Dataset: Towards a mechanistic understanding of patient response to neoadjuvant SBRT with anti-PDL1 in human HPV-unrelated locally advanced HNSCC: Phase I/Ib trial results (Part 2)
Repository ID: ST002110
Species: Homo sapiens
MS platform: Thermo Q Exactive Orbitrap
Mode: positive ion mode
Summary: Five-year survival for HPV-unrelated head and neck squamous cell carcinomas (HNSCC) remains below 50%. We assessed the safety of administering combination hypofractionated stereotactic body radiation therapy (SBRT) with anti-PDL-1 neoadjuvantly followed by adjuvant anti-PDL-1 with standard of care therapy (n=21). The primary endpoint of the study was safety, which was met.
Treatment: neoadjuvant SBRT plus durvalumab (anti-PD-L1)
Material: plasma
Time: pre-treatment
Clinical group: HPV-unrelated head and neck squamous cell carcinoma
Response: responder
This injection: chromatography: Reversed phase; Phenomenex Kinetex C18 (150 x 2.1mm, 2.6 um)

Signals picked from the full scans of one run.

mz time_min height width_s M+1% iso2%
829.555 3.75 6.1e3 2 - -
866.537 3.75 5.6e3 5 - -
65.019 3.75 5.5e3 6 - -
798.536 3.75 5.2e3 2 - -
163.907 3.75 4.8e3 2 - -
822.537 3.75 4.6e3 4 - -
234.894 3.75 4.5e3 2 - -
874.553 3.75 4.5e3 5 - -
204.934 3.75 4.4e3 5 - -
774.540 3.75 4.3e3 4 - -
132.987 3.75 4.1e3 5 - -
766.536 3.75 4.0e3 9 - -
818.603 3.75 3.6e3 3 - -
833.649 3.75 3.1e3 8 - -
752.520 3.75 2.5e3 3 - -
100.112 3.76 1.3e5 2 - -
140.068 3.76 7.5e4 2 - -
725.556 3.76 6.2e4 2 41 -
332.331 3.76 3.5e4 2 - -
284.331 3.76 2.9e4 2 - -
796.524 3.76 1.7e4 3 - -
542.321 3.76 1.4e4 3 - -
810.593 3.76 1.3e4 3 - -
256.300 3.76 1.3e4 2 - -
547.356 3.76 1.3e4 3 - -
835.602 3.76 1.1e4 4 - -
137.998 3.79 5.2e5 4 - -
310.162 3.79 4.5e5 4 - -
94.545 3.79 4.5e5 2 - -
82.537 3.79 3.0e5 3 - -
114.558 3.79 3.0e5 4 - -
223.015 3.79 2.9e5 2 - -
340.905 3.79 2.8e5 3 - -
338.908 3.79 2.5e5 3 - -
123.049 3.79 2.5e5 4 - -
162.993 3.79 2.4e5 4 - -
403.761 3.79 2.1e5 3 - -
341.923 3.79 2.1e5 3 - -
399.265 3.79 2.1e5 2 - -
192.062 3.79 1.7e5 2 - -
148.986 3.79 1.6e5 1 - -
346.900 3.79 1.5e5 2 - -
343.904 3.79 1.0e5 1 - -
164.067 3.80 5.1e5 3 - -
784.584 3.80 5.0e5 3 45 -
101.071 3.80 5.0e5 11 - -
116.517 3.80 5.0e5 3 - -
97.991 3.80 5.0e5 4 - -
103.011 3.80 5.0e5 3 - -
208.039 3.80 4.9e5 2 - -
520.339 3.80 4.9e5 4 34 -
297.146 3.80 4.6e5 3 - -
212.986 3.80 4.6e5 4 - -
330.876 3.80 4.0e5 3 - -
336.909 3.80 3.8e5 3 - -
326.880 3.80 3.7e5 4 - -
104.008 3.80 3.6e5 3 - -
167.986 3.80 3.0e5 5 - -
186.943 3.80 2.9e5 4 - -
186.000 3.80 2.8e5 2 - -
182.962 3.80 2.8e5 4 - -
221.994 3.80 2.7e5 7 - -
317.659 3.80 2.6e5 4 - -
478.329 3.80 2.6e5 3 - -
161.995 3.80 2.6e5 3 - -
328.879 3.80 2.5e5 4 - -
152.047 3.80 2.5e5 5 - -
288.633 3.80 2.5e5 3 58 -
125.986 3.80 2.4e5 4 - -
354.931 3.80 2.4e5 4 - -
104.030 3.80 2.3e5 4 - -
130.035 3.80 2.3e5 3 - -
808.584 3.80 2.3e5 4 - -
311.162 3.80 2.2e5 5 - -
343.924 3.80 2.2e5 2 - -
419.756 3.80 2.2e5 2 - -
175.492 3.80 2.2e5 4 - -
732.553 3.80 2.2e5 4 - -
73.532 3.80 2.1e5 3 - -
114.516 3.80 2.0e5 2 - -
332.875 3.80 2.0e5 4 - -
129.524 3.80 2.0e5 5 - -
482.323 3.80 1.9e5 4 - -
141.951 3.80 1.9e5 4 - -
331.675 3.80 1.9e5 4 - -
344.922 3.80 1.8e5 3 - -
122.964 3.80 1.8e5 4 - -
139.924 3.80 1.8e5 4 - -
141.921 3.80 1.8e5 3 - -
117.015 3.80 1.8e5 3 - -
129.536 3.80 1.7e5 4 - -
150.988 3.80 1.7e5 5 - -
187.997 3.80 1.7e5 3 - -
404.759 3.80 1.7e5 2 - -
332.916 3.80 1.6e5 4 - -
298.146 3.80 1.6e5 3 - -
731.605 3.80 1.5e5 3 - -
138.541 3.80 1.5e5 6 - -
348.899 3.80 1.4e5 2 - -
806.568 3.80 1.4e5 4 - -
314.159 3.80 1.4e5 2 - -
313.928 3.80 1.2e5 4 - -
147.978 3.80 1.1e5 2 - -
398.762 3.80 1.1e5 2 - -
203.022 3.80 5.0e5 3 - -
104.955 3.80 2.9e5 3 - -
329.878 3.80 2.6e5 3 - -
187.007 3.80 2.1e5 8 - -
180.044 3.80 1.9e5 4 - -
130.958 3.80 1.7e5 2 - -
232.005 3.80 1.3e5 2 - -
125.954 3.80 1.1e5 7 - -
157.994 3.81 4.8e5 2 - -
211.010 3.81 4.5e5 5 - -
224.987 3.81 4.2e5 4 - -
115.517 3.81 3.4e5 4 - -
522.355 3.81 3.2e5 4 - -
339.907 3.81 3.2e5 4 - -
86.559 3.81 2.8e5 3 - -
105.963 3.81 2.7e5 3 - -
204.011 3.81 2.6e5 4 - -
146.989 3.81 2.5e5 4 - -
812.617 3.81 2.4e5 2 - -
227.970 3.81 1.8e5 3 - -
420.763 3.81 1.8e5 4 - -
341.905 3.81 1.7e5 5 - -
310.663 3.81 1.7e5 4 - -
320.848 3.81 1.7e5 4 - -
239.117 3.81 1.5e5 6 - -
179.991 3.81 1.4e5 12 - -
422.263 3.81 1.2e5 3 - -
145.981 3.81 5.0e5 6 - -
237.020 3.81 4.9e5 5 - -
134.530 3.81 4.4e5 6 - -
343.285 3.81 3.8e5 2 - -
125.529 3.81 3.8e5 9 - -
92.503 3.81 3.5e5 10 - -
95.003 3.81 3.0e5 3 - -
287.633 3.81 2.8e5 3 - -
286.906 3.81 2.6e5 9 - -
134.032 3.81 2.2e5 5 - -
230.005 3.81 2.1e5 5 - -
761.587 3.81 2.0e5 4 - -
312.162 3.81 1.8e5 3 - -
72.990 3.81 1.7e5 3 - -
315.929 3.81 1.7e5 10 - -
92.006 3.81 1.7e5 2 - -
184.073 3.81 1.7e5 4 - -
81.996 3.81 1.5e5 3 - -
108.523 3.81 1.4e5 5 - -
379.243 3.81 1.4e5 3 - -
183.948 3.81 1.3e5 3 - -
316.927 3.81 1.3e5 5 - -
125.962 3.81 1.2e5 7 - -
297.645 3.82 4.8e5 3 - -
408.247 3.82 4.5e5 4 61 -
133.993 3.82 4.3e5 16 - -
118.028 3.82 4.0e5 7 - -
131.021 3.82 3.1e5 3 - -
418.747 3.82 2.9e5 4 - -
153.948 3.82 2.3e5 4 - -
210.016 3.82 2.3e5 5 - -
331.007 3.82 2.1e5 9 - -
313.854 3.82 1.8e5 10 - -
184.010 3.82 1.6e5 6 - -
244.997 3.82 1.6e5 4 - -
153.139 3.82 1.4e5 3 - -
329.918 3.82 1.2e5 4 - -
151.996 3.82 1.2e5 3 - -
118.527 3.83 5.1e5 7 - -
192.022 3.83 4.9e5 18 - -
69.993 3.83 4.8e5 11 - -
124.087 3.83 3.8e5 10 - -
82.065 3.83 3.7e5 25 - -
333.913 3.83 3.5e5 12 - -
121.958 3.83 3.5e5 5 - -
151.950 3.83 3.4e5 5 - -
311.661 3.83 3.2e5 4 - -
184.018 3.83 3.1e5 9 - -
196.993 3.83 2.6e5 4 - -
70.991 3.83 2.1e5 6 - -
315.853 3.83 1.8e5 5 - -
151.005 3.83 1.7e5 5 - -
331.876 3.83 1.7e5 5 - -
289.980 3.83 1.5e5 3 - -
92.006 3.83 1.5e5 2 - -
100.956 3.83 4.2e5 8 - -
81.045 3.83 2.7e5 19 - -
325.881 3.83 2.6e5 4 - -
131.024 3.83 2.4e5 5 - -
173.030 3.83 2.2e5 13 - -
125.964 3.83 2.0e5 7 - -
123.532 3.83 1.9e5 4 - -
176.991 3.83 1.8e5 5 - -
332.004 3.83 1.3e5 5 - -
148.986 3.83 1.3e5 7 - -
323.884 3.84 4.7e5 6 - -
324.883 3.84 3.8e5 7 - -
166.999 3.84 2.8e5 18 - -
159.986 3.84 2.7e5 15 - -
203.994 3.84 2.2e5 8 - -
123.955 3.84 1.9e5 4 - -
290.978 3.84 1.5e5 8 - -
484.980 3.84 1.5e5 3 - -
206.008 3.84 1.4e5 2 - -
95.060 3.84 1.7e5 8 - -
525.008 3.84 1.5e5 4 - -
187.984 3.84 1.5e5 12 - -
335.909 3.84 1.4e5 13 - -
108.517 3.84 1.3e5 15 - -
88.503 3.85 1.1e5 3 - -
112.516 3.85 3.7e5 10 - -
303.827 3.85 9.3e4 2 - -
305.823 3.85 8.9e4 2 - -
151.980 3.86 8.6e4 3 - -
114.519 3.87 2.9e5 2 - -
104.030 3.87 1.2e5 2 - -
72.937 3.88 1.6e5 4 - -
119.957 3.88 1.5e5 7 - -
377.377 3.88 1.4e5 5 - -
92.006 3.88 1.4e5 4 - -
79.498 3.88 3.6e5 10 - -
134.928 3.88 2.2e5 8 - -
194.096 3.88 1.6e5 7 - -
347.012 3.88 1.1e5 3 - -
343.853 3.88 9.2e4 3 - -
101.011 3.88 8.9e4 4 - -
238.462 3.88 7.4e4 3 - -
133.930 3.89 1.8e5 8 - -
181.994 3.89 9.6e4 2 - -
115.527 3.89 7.8e4 3 - -
203.971 3.90 2.9e5 10 - -
145.954 3.90 2.1e5 4 - -
614.776 3.90 1.3e5 8 - -
193.006 3.90 9.9e4 14 - -
109.989 3.90 8.3e4 3 - -
202.973 3.90 4.9e5 5 - -
152.047 3.90 4.1e5 2 - -
125.972 3.90 3.5e5 12 - -
241.001 3.90 3.2e5 5 - -
244.000 3.90 3.0e5 4 - -
280.915 3.90 3.0e5 6 - -
243.002 3.90 3.0e5 9 - -
137.038 3.90 2.9e5 4 - -
325.937 3.90 2.8e5 9 - -
129.959 3.90 2.1e5 11 - -
176.991 3.90 2.1e5 1 - -
219.981 3.90 1.7e5 9 - -
344.853 3.90 1.4e5 5 - -
153.139 3.90 1.2e5 7 - -
125.956 3.90 1.2e5 3 - -
85.067 3.90 9.9e4 7 - -
293.999 3.90 9.7e4 4 - -
316.927 3.90 8.8e4 7 - -
202.010 3.91 2.0e5 10 - -
296.146 3.91 1.4e5 4 - -
256.915 3.91 1.2e5 3 - -
184.485 3.92 1.1e5 10 - -
297.861 3.92 9.9e4 3 - -
96.961 3.92 4.1e5 4 - -
322.882 3.92 3.1e5 10 - -
72.937 3.92 3.0e5 2 - -
142.959 3.92 1.8e5 9 - -
67.996 3.92 1.7e5 8 - -
193.999 3.92 1.7e5 17 - -
486.960 3.92 1.6e5 11 - -
178.026 3.92 1.4e5 6 - -
79.042 3.92 1.2e5 9 - -
242.022 3.92 9.9e4 10 - -
418.748 3.92 9.8e4 3 - -
176.492 3.92 9.6e4 2 - -
238.004 3.92 8.2e4 3 - -
243.038 3.92 7.1e4 2 - -
96.011 3.92 6.6e4 2 - -
99.969 3.92 6.4e4 3 - -
157.006 3.93 3.8e5 10 - -
241.883 3.93 2.4e5 6 - -
175.492 3.93 2.3e5 11 - -
326.937 3.93 1.4e5 6 - -
277.859 3.93 1.2e5 10 - -
254.915 3.93 1.1e5 9 - -
320.886 3.93 5.1e5 10 - -
311.855 3.93 2.6e5 7 - -
90.005 3.93 2.2e5 9 - -
332.911 3.93 1.9e5 7 - -
78.999 3.93 1.2e5 4 - -
102.055 3.93 1.0e5 3 - -
77.001 3.93 1.0e5 2 - -
150.988 3.93 9.8e4 4 - -
194.985 3.93 8.1e4 2 - -
212.991 3.93 7.9e4 3 - -
124.977 3.93 6.6e4 2 - -
179.014 3.94 5.0e5 15 - -
90.007 3.94 4.6e5 10 - -
114.967 3.94 3.8e5 13 - -
99.010 3.94 3.1e5 11 - -
197.037 3.94 2.1e5 10 - -
125.964 3.94 1.7e5 2 - -
375.878 3.94 1.5e5 6 - -
169.006 3.94 1.5e5 9 - -
162.967 3.94 8.0e4 3 - -
133.033 3.94 4.4e5 4 - -
105.520 3.94 1.7e5 8 - -
202.509 3.94 1.3e5 7 - -
131.023 3.94 1.0e5 3 - -
137.964 3.94 8.0e4 7 - -
183.985 3.95 3.9e5 8 - -
326.920 3.95 2.9e5 4 - -
300.920 3.95 1.2e5 3 - -
341.923 3.95 1.1e5 11 - -
115.979 3.95 1.0e5 8 - -
165.994 3.95 1.0e5 14 - -
209.025 3.95 7.9e4 3 - -
129.951 3.95 7.9e4 4 - -
173.960 3.95 5.0e5 10 - -
145.035 3.95 2.2e5 21 - -
317.889 3.95 8.1e4 5 - -
287.980 3.96 3.4e5 11 - -
119.025 3.96 3.2e5 8 - -
119.523 3.96 2.7e5 3 - -
113.518 3.96 2.6e5 7 - -
327.918 3.96 1.7e5 8 - -
92.006 3.96 1.5e5 3 - -
338.907 3.96 1.2e5 7 - -
200.032 3.96 7.1e4 3 - -
130.086 3.96 5.4e4 3 - -
225.015 3.96 3.9e5 10 - -
139.963 3.96 3.5e5 10 - -
173.956 3.96 3.2e5 7 - -
103.955 3.96 2.3e5 16 - -
142.962 3.96 1.9e5 9 - -
319.889 3.96 1.7e5 5 - -
150.988 3.96 1.2e5 10 - -
231.993 3.96 1.0e5 3 - -
340.905 3.96 8.2e4 7 - -
96.961 3.97 4.1e5 5 - -
222.016 3.97 3.5e5 9 - -
89.002 3.97 1.7e5 4 - -
162.994 3.97 5.8e4 2 - -
131.035 3.98 3.2e5 6 - -
70.492 3.98 3.0e5 1 - -
172.990 3.98 1.2e5 7 - -
95.973 3.98 9.3e4 9 - -
131.024 3.99 7.5e4 3 - -
120.015 3.99 6.3e4 4 - -
89.011 3.99 9.4e4 6 - -
481.981 3.99 9.1e4 10 - -
202.016 3.99 6.5e4 3 - -
87.004 4.00 1.4e5 17 - -
140.011 4.00 7.4e4 3 - -
171.959 4.00 4.4e5 11 - -
304.891 4.00 3.9e5 12 - -
308.857 4.00 3.8e5 6 - -
197.001 4.00 3.2e5 9 - -
173.956 4.00 3.1e5 4 - -
133.927 4.00 2.7e5 8 - -
168.484 4.00 2.6e5 3 - -
125.964 4.00 2.3e5 13 - -
316.891 4.00 1.9e5 2 - -
127.972 4.00 1.6e5 19 - -
170.985 4.00 1.5e5 8 - -
169.983 4.00 1.4e5 10 - -
107.517 4.00 1.3e5 9 - -
190.967 4.00 1.3e5 11 - -
197.013 4.00 1.3e5 9 - -
170.981 4.00 1.2e5 10 - -
88.503 4.00 9.9e4 9 - -
91.507 4.01 3.7e5 3 - -
147.970 4.01 3.7e5 2 - -
161.494 4.01 2.9e5 6 - -
234.956 4.01 2.9e5 6 - -
153.011 4.01 2.9e5 12 - -
166.004 4.01 2.6e5 21 - -
310.856 4.01 2.3e5 11 - -
247.943 4.01 2.3e5 11 - -
117.024 4.01 1.5e5 17 - -
88.112 4.01 1.3e5 6 - -
125.956 4.01 1.2e5 7 - -
203.971 4.01 1.1e5 4 - -
347.012 4.01 1.1e5 7 - -
217.998 4.01 9.8e4 2 - -
168.994 4.01 9.4e4 4 - -
152.047 4.01 9.2e4 3 - -
100.932 4.01 7.5e4 9 - -
224.996 4.01 7.3e4 4 - -
275.938 4.01 1.4e5 10 - -
212.012 4.01 1.3e5 5 - -
285.893 4.01 1.3e5 6 - -
127.967 4.02 3.9e5 20 - -
145.985 4.02 3.6e5 14 - -
135.992 4.02 3.2e5 14 - -
96.972 4.02 7.8e4 5 - -
133.033 4.02 2.9e5 2 - -
289.889 4.03 2.0e5 10 - -
312.854 4.03 1.3e5 13 - -
112.956 4.03 1.2e5 14 - -
166.476 4.03 8.7e4 9 - -
162.994 4.03 5.9e4 2 - -
98.961 4.03 4.9e5 10 - -
290.886 4.03 4.0e5 8 - -
